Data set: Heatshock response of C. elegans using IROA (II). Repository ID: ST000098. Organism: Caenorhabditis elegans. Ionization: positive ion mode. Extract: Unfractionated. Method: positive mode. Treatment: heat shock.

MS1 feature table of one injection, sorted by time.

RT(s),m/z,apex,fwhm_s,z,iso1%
566,197.117,6.2e5,7,-,-
566,261.110,5.5e5,18,-,-
568,209.203,1.1e6,4,-,-
568,210.206,1.0e6,4,-,-
568,200.173,9.8e5,6,-,-
568,369.225,9.1e5,4,-,-
568,272.258,7.3e5,11,-,-
570,488.339,2.5e6,6,-,-
570,487.336,2.4e6,6,-,-
570,299.183,1.8e6,5,-,-
570,489.343,1.8e6,6,-,-
570,171.138,1.8e6,7,-,-
570,486.333,1.7e6,6,-,-
570,277.201,1.7e6,5,-,-
570,294.228,1.6e6,5,-,-
570,244.191,1.1e6,13,-,-
571,156.120,7.8e6,12,-,-
571,304.285,4.5e6,6,1,19
571,181.159,1.4e6,6,-,-
571,485.330,1.1e6,6,-,-
572,137.133,1.1e6,6,-,-
572,128.089,1.0e6,10,-,-
573,375.343,4.0e6,5,-,-
573,357.283,3.4e6,5,-,-
573,356.280,3.4e6,5,-,-
573,374.340,3.4e6,5,-,-
573,376.347,3.2e6,5,-,-
573,373.337,2.2e6,5,-,-
573,358.286,1.8e6,5,1,28
573,281.999,1.7e6,5,-,-
573,575.318,1.6e6,5,-,-
573,574.314,1.1e6,5,-,-
573,372.333,1.0e6,6,-,-
573,576.321,1.0e6,5,-,-
573,493.317,9.5e5,5,-,-
573,481.348,8.1e5,19,-,-
573,492.314,7.3e5,4,-,-
573,491.311,5.6e5,6,-,-
573,90.977,5.3e5,21,-,-
574,425.136,4.9e6,4,-,-
